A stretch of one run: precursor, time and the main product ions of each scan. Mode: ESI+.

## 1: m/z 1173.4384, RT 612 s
1173.4390,5.30 / 646.2619,4.23 / 645.2660,9.44 / 623.3026,4.79 / 590.2425,13.06 / 589.2430,26.12 / 588.2325,39.40 / 587.2269,100.00 / 552.2610,4.14

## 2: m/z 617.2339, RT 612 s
617.2386,100.00 / 615.4869,13.49 / 615.4358,15.52 / 614.4235,11.33 / 555.4108,12.52 / 545.2159,19.57 / 544.2006,15.52 / 543.2011,34.13 / 525.1852,12.29 / 501.2226,23.03 / 500.2142,11.46 / 499.2088,31.74 / 498.2062,31.03 / 497.1955,13.12 / 472.2270,28.76 / 471.2169,12.89 / 269.1073,11.57 / 251.0886,11.46

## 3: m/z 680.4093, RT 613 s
680.4153,100.00 / 678.4484,6.82 / 678.2035,6.71 / 677.4164,7.45 / 677.2290,6.18 / 676.4042,5.96 / 666.1855,5.86 / 662.4916,5.96 / 662.3345,7.24 / 650.4133,12.04 / 543.1937,6.28 / 542.1903,6.71 / 537.2416,7.78 / 517.3602,6.60 / 372.1956,7.24 / 309.2998,6.28 / 191.1099,6.28 / 133.0998,6.28

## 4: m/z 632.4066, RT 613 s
632.4111,100.00 / 629.4588,15.59 / 629.4048,14.81 / 575.3511,35.74 / 572.3829,25.98 / 551.2604,26.29 / 523.2545,17.00 / 520.2904,18.42 / 463.2303,24.26 / 460.2578,15.75 / 408.1602,11.97 / 403.2070,22.52 / 269.1013,16.38 / 251.0902,22.68 / 233.0808,11.97 / 223.0979,12.29 / 187.0786,11.97 / 159.0840,18.90

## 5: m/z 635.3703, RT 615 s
635.3776,50.44 / 633.4166,17.94 / 633.2324,6.34 / 632.4951,7.98 / 632.4131,21.04 / 594.2849,11.28 / 593.2754,35.89 / 553.2745,8.77 / 552.2655,29.88 / 551.2661,100.00 / 534.2545,6.73 / 523.2715,8.64 / 510.2553,7.52 / 509.2485,8.05 / 498.2004,6.79 / 463.2249,19.40 / 460.2684,7.12 / 403.2136,7.92

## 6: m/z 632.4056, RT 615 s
632.4142,48.54 / 630.4283,13.89 / 629.3908,14.48 / 593.2685,20.35 / 575.3558,16.44 / 552.2791,17.61 / 551.2686,100.00 / 550.2615,21.92 / 547.2380,18.79 / 523.2611,22.90 / 515.3343,13.31 / 477.2134,18.98 / 464.2500,13.50 / 463.2271,58.11 / 460.2609,26.03 / 444.3626,13.50 / 269.1017,18.59 / 251.0923,23.49

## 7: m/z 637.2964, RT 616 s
637.3022,50.20 / 635.3769,19.37 / 595.2812,5.79 / 594.2736,9.06 / 593.2704,22.77 / 566.2449,4.55 / 565.2451,7.69 / 553.2756,6.73 / 552.2675,41.02 / 551.2640,100.00 / 550.2554,4.11 / 524.2756,4.14 / 523.2698,6.01 / 509.2532,4.98 / 463.2278,5.36 / 251.0917,5.54

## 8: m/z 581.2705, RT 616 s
581.2752,100.00 / 579.2912,5.41 / 554.2886,4.91 / 553.2755,6.00 / 552.2763,4.11 / 551.2615,5.37 / 550.2540,18.64 / 549.2490,33.28 / 522.2607,5.14 / 521.2601,5.84 / 503.2511,4.51 / 489.2364,4.51 / 477.2263,8.56 / 476.2210,8.65 / 449.2401,4.78 / 421.2423,5.34 / 407.2198,4.28 / 340.3202,4.08

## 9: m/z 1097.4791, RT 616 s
603.3845,4.59 / 602.3630,5.41 / 571.2346,7.18 / 551.2585,17.93 / 550.2534,32.96 / 549.2493,100.00 / 536.2734,9.14 / 535.2704,27.37

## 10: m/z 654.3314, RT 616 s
637.3342,24.47 / 636.3321,59.56 / 621.2759,12.17 / 580.2603,17.48 / 579.2594,18.79 / 565.2578,13.21 / 553.2742,37.29 / 552.2722,100.00 / 551.2627,44.95 / 550.2477,14.12 / 548.2382,19.95 / 547.2343,11.92 / 538.2559,15.16 / 537.2490,13.34 / 493.2506,21.63 / 480.2497,14.51 / 479.2439,26.42 / 465.2249,18.64

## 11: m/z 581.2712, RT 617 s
581.2758,100.00 / 579.2884,5.69 / 553.2791,7.87 / 552.2646,4.71 / 551.2555,7.67 / 550.2526,15.44 / 549.2491,30.37 / 537.2789,6.08 / 521.3882,4.10 / 521.2596,6.41 / 503.2370,7.22 / 479.2426,5.20 / 477.2286,5.07 / 476.2213,11.45 / 449.2339,10.83 / 348.2087,3.67 / 292.1517,9.17 / 223.1438,3.71

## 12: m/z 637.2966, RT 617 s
637.3016,60.55 / 635.3729,13.83 / 594.2803,13.32 / 593.2738,23.45 / 580.2682,4.95 / 577.2800,4.87 / 567.2515,5.30 / 566.2438,4.83 / 565.2421,28.27 / 553.2732,4.75 / 552.2670,52.00 / 551.2650,100.00 / 524.2673,4.79 / 523.2676,9.55 / 522.2259,5.77 / 480.2553,9.19 / 465.2273,11.82 / 463.2298,5.38

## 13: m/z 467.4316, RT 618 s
467.4363,100.00 / 465.3309,5.17 / 465.2262,11.61 / 464.3360,6.08 / 448.3809,3.99 / 397.3578,5.44 / 364.3736,7.17 / 312.1965,5.54 / 294.2993,8.44 / 293.3058,4.54 / 235.2194,7.81 / 225.0776,7.89 / 169.1728,5.44

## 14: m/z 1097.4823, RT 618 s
1095.7324,4.51 / 572.2318,5.65 / 571.2434,11.25 / 565.2819,8.48 / 550.2542,8.81 / 549.2509,26.05 / 537.2797,5.93 / 536.2731,31.86 / 535.2709,100.00

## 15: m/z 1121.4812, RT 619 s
589.2438,11.50 / 588.2314,5.94 / 587.2277,13.18 / 537.2772,8.62 / 536.2733,34.91 / 535.2708,100.00

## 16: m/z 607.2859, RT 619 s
607.2916,100.00 / 604.2629,2.18 / 579.2648,2.14 / 561.2427,2.24 / 537.2747,3.85 / 536.2728,4.64 / 535.2684,19.40 / 534.2558,9.23 / 533.2554,24.67 / 517.2643,2.51 / 507.2785,2.10 / 507.2410,2.02 / 462.2344,3.82 / 461.2311,7.52 / 460.2242,4.47 / 448.2126,1.99 / 447.2216,3.10 / 434.2434,2.37

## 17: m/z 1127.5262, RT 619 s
594.2767,4.90 / 593.2730,15.48 / 590.2465,14.62 / 589.2431,20.74 / 588.2334,9.32 / 587.2280,5.52 / 581.2769,4.05 / 538.2811,4.03 / 537.2754,24.76 / 536.2733,76.61 / 535.2700,100.00

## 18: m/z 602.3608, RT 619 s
602.3665,85.01 / 600.4672,24.37 / 536.2888,14.73 / 535.2724,47.58 / 533.2562,100.00 / 531.2131,33.15 / 527.9407,18.13 / 461.2332,21.53 / 460.2245,16.43 / 447.2145,20.40 / 434.2418,20.68 / 430.2149,16.71 / 390.2154,15.01 / 387.2584,16.15 / 292.1537,19.26 / 237.1450,16.99 / 201.1302,15.01 / 177.1295,17.57

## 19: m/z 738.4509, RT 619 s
738.4547,100.00 / 736.3286,6.08 / 735.4930,3.54 / 708.4337,6.53 / 691.4254,3.81 / 585.2355,5.44 / 569.8978,5.17 / 527.4122,3.72 / 389.2720,3.81 / 247.1435,5.44 / 238.1104,4.81

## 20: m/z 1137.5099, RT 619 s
608.2915,24.41 / 607.2914,74.22 / 604.2603,4.85 / 603.2602,14.64 / 587.2245,6.00 / 537.2756,5.50 / 536.2749,32.93 / 535.2693,100.00

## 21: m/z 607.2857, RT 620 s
607.2911,100.00 / 578.2472,3.24 / 536.2693,8.94 / 535.2689,25.63 / 534.2579,17.15 / 533.2541,42.90 / 520.2485,2.11 / 519.2338,2.72 / 507.2714,2.88 / 507.2341,2.08 / 506.2304,2.15 / 505.2279,2.70 / 462.2378,2.57 / 461.2332,6.13 / 460.2234,6.31 / 459.2135,2.49 / 447.2157,4.60 / 446.2126,2.19

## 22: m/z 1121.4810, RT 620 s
589.2407,7.65 / 588.2308,6.34 / 587.2264,18.27 / 537.2735,8.19 / 536.2731,38.28 / 535.2697,100.00

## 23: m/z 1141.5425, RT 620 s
609.2978,6.53 / 608.2927,28.47 / 607.2913,57.03 / 537.2772,5.58 / 536.2723,33.91 / 535.2705,100.00

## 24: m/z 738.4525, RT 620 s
738.4533,100.00 / 735.4733,7.94 / 712.5463,4.32 / 711.5327,16.38 / 709.5117,5.22 / 709.4385,5.53 / 708.4506,4.42 / 536.2991,5.83 / 528.4319,5.13 / 527.4478,6.43 / 431.3230,5.22 / 389.2726,4.02 / 227.1483,4.12 / 203.1817,5.53 / 201.1657,4.02 / 195.1387,5.03 / 189.1245,9.34 / 137.0912,9.25

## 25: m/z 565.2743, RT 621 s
565.2764,100.00 / 563.3564,5.33 / 563.3146,5.21 / 547.2640,8.11 / 538.2841,5.69 / 535.2602,8.96 / 534.2563,15.73 / 533.2495,24.45 / 522.2520,5.81 / 478.2304,7.63 / 477.2315,12.95 / 476.2161,5.21 / 462.2346,7.87 / 461.2321,7.14 / 460.2233,12.23 / 450.2286,6.29 / 449.2393,13.32 / 446.2105,7.99

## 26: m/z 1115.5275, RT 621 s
587.2272,11.43 / 581.2758,8.73 / 536.2721,20.94 / 535.2689,100.00 / 533.2496,4.17

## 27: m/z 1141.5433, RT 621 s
609.2941,5.43 / 608.2933,25.39 / 607.2916,59.03 / 537.2753,6.02 / 536.2723,31.91 / 535.2707,100.00

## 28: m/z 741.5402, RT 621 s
741.5470,100.00 / 739.4556,19.73 / 738.4550,22.91 / 727.4240,1.29 / 713.5383,2.68 / 712.5499,2.61 / 711.5450,8.27 / 710.5140,1.73 / 646.6992,1.97 / 230.1970,1.63 / 137.0949,1.80

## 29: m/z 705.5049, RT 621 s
705.5122,100.00 / 703.5274,3.16 / 702.5224,3.37 / 535.2697,3.37 / 346.9386,3.64

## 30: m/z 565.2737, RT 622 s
565.2777,100.00 / 563.2957,4.68 / 550.2597,9.26 / 548.3226,6.76 / 547.2943,4.90 / 537.2858,19.49 / 536.2841,9.15 / 534.2596,13.61 / 533.2521,10.02 / 478.2362,7.73 / 464.2231,4.46 / 462.2313,8.17 / 461.2312,17.32 / 460.2281,6.54 / 450.2286,4.90 / 449.2267,6.86 / 447.2180,10.78 / 435.2286,6.65

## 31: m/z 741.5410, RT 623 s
741.5481,100.00 / 739.4573,15.22 / 738.4538,19.73 / 713.5526,1.30 / 712.5396,2.43 / 711.5367,4.63 / 710.4538,1.00 / 709.5161,1.01 / 708.4366,1.29 / 177.1625,1.17 / 133.0887,0.88 / 76.0121,0.93

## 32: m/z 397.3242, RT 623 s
397.3286,100.00 / 373.2248,5.30 / 347.7468,6.29 / 314.1176,6.29 / 183.1015,6.73 / 129.0764,8.06

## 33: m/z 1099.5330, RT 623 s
607.2905,4.85 / 567.2837,9.25 / 566.2834,12.44 / 565.2802,51.81 / 564.2662,9.56 / 563.2653,28.00 / 537.2764,7.27 / 536.2722,57.08 / 535.2697,100.00 / 533.2480,5.68

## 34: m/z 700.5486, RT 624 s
700.5532,100.00 / 698.5139,19.36 / 698.3248,18.66 / 685.5466,20.78 / 684.5276,22.53 / 683.5206,34.86 / 644.3271,14.78 / 536.9907,21.13 / 535.2596,20.42 / 427.1591,22.53 / 334.1610,13.38 / 264.1711,26.42 / 186.1198,22.18 / 133.0916,21.48

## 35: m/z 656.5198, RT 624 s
656.5295,100.00 / 654.5110,13.90 / 654.3110,18.47 / 653.2966,27.95 / 640.5074,22.38 / 639.5026,49.66 / 517.2440,18.31 / 495.3792,15.09 / 313.3070,13.73 / 233.1857,13.90 / 195.1330,12.71 / 177.1128,18.98 / 149.1346,24.07 / 145.1020,18.81 / 137.0974,18.98 / 133.0844,17.63 / 131.0845,13.22 / 111.0801,12.88

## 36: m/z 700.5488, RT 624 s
700.5540,100.00 / 698.4746,14.82 / 697.4807,9.38 / 685.5191,12.38 / 684.5288,21.95 / 683.5270,37.89 / 643.4288,9.19 / 535.2665,14.82 / 520.3423,8.63 / 476.2421,9.57 / 465.3106,8.44 / 411.3064,14.64 / 352.1613,12.01 / 337.1749,12.76 / 264.1685,17.64 / 204.1454,11.07 / 191.1025,9.94 / 133.0847,40.33

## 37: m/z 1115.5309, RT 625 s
587.2243,5.89 / 582.2751,11.41 / 581.2743,43.14 / 549.2500,5.69 / 537.2769,11.37 / 536.2726,33.42 / 535.2695,100.00

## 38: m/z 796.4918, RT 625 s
796.4991,100.00 / 794.5387,8.11 / 793.5663,9.64 / 793.4674,4.93 / 768.5110,4.38 / 766.4866,5.69 / 764.4484,6.13 / 579.2672,4.16 / 469.2566,6.68 / 379.1329,6.57 / 313.2707,8.00 / 292.1296,6.46 / 184.0799,5.04

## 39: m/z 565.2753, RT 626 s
565.2794,100.00 / 563.2674,21.62 / 547.2765,3.48 / 537.2847,9.06 / 535.2598,3.20 / 534.2570,15.33 / 533.2537,36.87 / 532.2417,3.02 / 522.2653,5.06 / 488.2512,2.89 / 487.2474,5.40 / 477.2240,6.27 / 462.2368,2.89 / 461.2310,7.37 / 460.2232,6.16 / 449.2338,11.99 / 447.2157,7.75 / 446.2050,3.50

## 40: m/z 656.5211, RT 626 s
656.5281,100.00 / 653.2983,7.89 / 640.5098,20.59 / 639.5026,16.32 / 463.3568,7.78 / 432.3287,7.78 / 431.3293,13.81 / 399.3108,8.54 / 353.2740,10.63 / 227.1763,21.25 / 207.1728,8.33 / 207.1285,7.34 / 175.1497,7.67 / 163.1095,9.31 / 148.1145,7.45 / 147.0863,7.89 / 143.0847,13.15 / 133.0864,15.99

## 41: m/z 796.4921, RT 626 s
796.4998,100.00 / 793.5573,3.02 / 791.8907,1.83 / 767.4913,2.76 / 766.4961,8.94 / 764.4772,1.83 / 713.7952,1.93 / 550.3342,2.38 / 517.2559,1.86 / 514.5590,1.99 / 432.2584,1.83 / 313.2721,2.64 / 309.2752,1.86 / 297.2439,1.90 / 217.0773,1.83 / 191.1071,2.06 / 184.0726,3.09 / 105.0728,1.90

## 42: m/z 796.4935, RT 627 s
796.5012,100.00 / 782.5052,0.87 / 767.4938,0.94 / 766.4860,3.01 / 765.4726,0.63 / 764.4827,2.08 / 738.5216,0.82 / 737.5083,1.23 / 629.4262,0.91 / 616.3923,0.64 / 539.3532,0.61 / 233.1112,0.59 / 222.1517,0.59 / 196.1416,0.77 / 184.0707,0.58 / 181.1342,0.58 / 180.0784,0.61 / 137.0979,0.64

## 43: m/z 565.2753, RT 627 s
565.2791,100.00 / 563.2658,21.35 / 550.2601,3.74 / 538.2919,3.97 / 537.2861,7.42 / 535.2614,5.05 / 534.2593,20.79 / 533.2534,42.75 / 532.2429,3.65 / 477.2293,4.28 / 474.2397,3.99 / 462.2359,5.62 / 461.2286,14.67 / 460.2228,9.94 / 450.2341,4.35 / 449.2328,13.20 / 447.2166,10.89 / 434.2380,3.25

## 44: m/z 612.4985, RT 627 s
612.5039,100.00 / 610.3010,13.33 / 609.2975,51.95 / 608.3064,14.04 / 596.4769,25.98 / 595.4754,41.06 / 582.3616,14.92 / 326.1547,14.56 / 308.1509,16.49 / 259.1358,17.02 / 258.1298,16.32 / 244.1301,14.38 / 232.1133,20.35 / 210.0943,17.72 / 206.0979,26.32 / 195.1392,16.85 / 154.0656,15.97 / 131.0841,15.09

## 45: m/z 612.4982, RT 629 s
612.5037,96.92 / 610.3043,32.50 / 609.2955,100.00 / 596.4813,24.49 / 595.4783,53.96 / 550.3330,17.64 / 537.2777,18.08 / 536.2630,16.76 / 535.2617,29.30 / 479.2536,16.19 / 371.2266,14.28 / 326.1595,14.14 / 269.1044,18.08 / 206.0992,22.45 / 180.0828,19.09 / 144.0773,12.83 / 133.0860,25.22 / 111.0788,13.71

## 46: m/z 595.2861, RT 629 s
595.2910,100.00 / 593.4377,6.19 / 593.1832,33.79 / 592.5016,6.99 / 592.1882,15.22 / 567.2977,10.27 / 564.2001,5.86 / 551.2611,6.62 / 550.2529,26.64 / 549.2478,31.96 / 547.1845,7.32 / 492.1555,5.65 / 491.1525,6.29 / 477.2257,5.65 / 476.2208,8.87 / 449.2341,7.05 / 357.3466,6.19 / 177.1108,7.91

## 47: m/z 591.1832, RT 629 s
591.1896,100.00 / 588.7661,9.30 / 567.2994,10.89 / 563.2013,16.30 / 562.1474,9.74 / 550.2554,16.13 / 549.2477,29.05 / 532.1536,9.39 / 509.2675,9.30 / 503.2514,9.83 / 493.1599,8.86 / 492.1639,12.31 / 491.1569,9.66 / 490.1602,9.03 / 489.1570,34.55 / 462.1310,10.36 / 449.2245,9.66 / 357.3417,9.30

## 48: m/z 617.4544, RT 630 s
617.4600,100.00 / 584.5030,0.58 / 338.2510,0.61 / 336.1787,0.61 / 261.0760,0.63 / 258.1284,0.69 / 210.0893,0.59 / 208.0987,0.60 / 206.0976,0.70 / 180.0852,1.01 / 174.1241,0.64 / 173.1331,0.61 / 169.1196,0.64 / 149.1305,0.59 / 147.1185,0.84 / 143.0681,0.57 / 137.0944,1.30 / 131.0857,0.95

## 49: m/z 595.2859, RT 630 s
595.2917,100.00 / 593.2731,5.37 / 593.1846,36.38 / 592.4286,7.67 / 592.1891,14.88 / 565.2063,5.01 / 551.2585,12.59 / 550.2569,30.74 / 549.2486,49.93 / 522.2547,9.46 / 521.2504,12.45 / 477.2293,7.40 / 476.2195,17.69 / 435.2127,5.56 / 371.2300,5.65 / 322.1591,5.24 / 313.3139,6.02 / 177.1062,7.90

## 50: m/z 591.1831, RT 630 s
591.1873,100.00 / 589.4147,12.51 / 588.2549,21.85 / 567.2990,10.82 / 564.1605,11.98 / 563.1926,11.03 / 562.1461,18.46 / 550.2510,22.49 / 549.2462,51.42 / 539.2611,10.60 / 535.2312,12.62 / 529.1686,9.55 / 521.2460,14.64 / 491.1553,11.56 / 490.1656,14.10 / 489.1541,28.52 / 477.2503,11.98 / 476.2245,14.00

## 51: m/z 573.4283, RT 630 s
573.4341,100.00 / 571.4884,2.15 / 571.4489,2.15 / 571.3920,1.53 / 570.4874,2.32 / 570.4553,0.94 / 553.4478,1.49 / 549.3288,0.83 / 463.2554,0.94 / 371.9835,1.38 / 179.1054,1.40 / 166.0904,1.29 / 160.1175,1.49 / 109.1001,1.01

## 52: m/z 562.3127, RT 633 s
562.3179,100.00 / 551.2593,14.34 / 547.2340,15.73 / 538.2518,14.00 / 537.2491,48.29 / 522.2559,31.96 / 521.2549,74.90 / 505.2222,14.83 / 503.2428,90.92 / 493.2580,30.91 / 492.2119,19.13 / 477.2586,21.41 / 476.2579,18.92 / 475.2474,34.72 / 462.2364,16.70 / 461.2354,15.11 / 421.2335,16.00 / 420.2290,49.15

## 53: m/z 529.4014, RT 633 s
529.4066,100.00 / 527.3265,1.95 / 505.2539,4.31 / 490.2332,1.76 / 488.2112,3.03 / 466.2544,2.31 / 461.2306,3.71 / 460.2254,2.51 / 447.2152,1.64 / 383.2040,1.72 / 287.1480,1.52 / 231.1012,2.31 / 172.1024,1.95

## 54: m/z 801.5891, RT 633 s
801.5988,18.58 / 799.5905,100.00 / 799.5024,8.98 / 798.5045,20.03 / 797.5004,22.45 / 769.5771,6.46

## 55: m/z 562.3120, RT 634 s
562.3175,100.00 / 560.3848,16.48 / 547.2667,27.51 / 537.2510,10.47 / 536.2614,8.48 / 535.3275,9.52 / 534.3152,15.62 / 521.2546,9.52 / 504.2509,8.57 / 503.2428,22.29 / 493.2556,11.15 / 476.2414,8.95 / 475.2485,16.66 / 462.2383,8.76 / 461.2339,22.19 / 460.2214,13.33 / 434.2510,16.96 / 420.2344,17.05

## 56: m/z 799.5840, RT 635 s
799.5902,100.00 / 797.4998,8.60 / 796.4995,12.07 / 771.5846,2.62 / 770.5858,1.60 / 769.5733,4.32 / 768.5114,1.33 / 767.5125,1.12 / 766.4883,1.41 / 572.3074,1.12 / 506.3876,1.34 / 363.2657,1.67 / 314.2835,1.50 / 252.1464,1.10 / 184.0729,1.90 / 183.9933,1.24 / 137.0967,1.68 / 121.0627,1.31

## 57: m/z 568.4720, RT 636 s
568.4772,100.00 / 566.2834,95.31 / 565.2795,68.36 / 552.4532,38.77 / 551.4525,91.46 / 548.2723,26.86 / 547.2762,12.59 / 537.2805,12.59 / 493.2350,9.47 / 462.2498,10.25 / 461.2300,32.03 / 423.2548,9.86 / 420.2287,20.10 / 357.3371,11.80 / 327.2049,13.75 / 314.3127,15.82 / 177.1132,10.89 / 133.0863,25.81

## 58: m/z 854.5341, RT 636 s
854.5412,100.00 / 852.5400,1.46 / 851.5511,3.67 / 825.5322,2.09 / 824.5667,2.03 / 824.5158,1.97 / 609.3859,1.76 / 583.2644,1.70 / 561.3318,2.15 / 458.2277,3.04 / 439.3293,1.70 / 431.2236,2.12 / 256.1276,1.55 / 253.2054,1.70 / 244.1979,1.76 / 203.1437,1.76 / 181.9648,1.70 / 169.1210,1.79

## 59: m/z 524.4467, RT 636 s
524.4528,87.11 / 522.4155,23.96 / 522.3301,23.96 / 509.4508,34.57 / 509.4201,33.18 / 508.4299,85.25 / 507.4241,100.00 / 309.2860,27.66 / 283.2649,27.66 / 283.1751,38.26 / 265.1691,17.97 / 215.1128,27.20 / 189.1574,30.88 / 177.1140,40.55 / 165.1384,28.10 / 133.0883,17.97 / 125.1327,23.50 / 124.1022,27.66

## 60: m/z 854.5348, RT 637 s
854.5433,100.00 / 851.6003,1.66 / 851.5122,1.58 / 838.5997,1.55 / 825.5322,2.37 / 824.5266,1.84 / 795.5546,2.10 / 757.4632,1.66 / 624.4138,1.68 / 611.3331,1.58 / 537.3413,1.81 / 461.2352,2.13 / 460.2299,2.76 / 459.2462,1.95 / 458.2323,4.21 / 431.2203,1.95 / 205.1529,2.39 / 179.1429,1.50

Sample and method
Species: Cyanobacteria
Mass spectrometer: maXis
Preparation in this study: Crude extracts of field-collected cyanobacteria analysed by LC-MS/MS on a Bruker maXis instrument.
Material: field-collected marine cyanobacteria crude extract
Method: maXis LC-MS/MS
Dataset: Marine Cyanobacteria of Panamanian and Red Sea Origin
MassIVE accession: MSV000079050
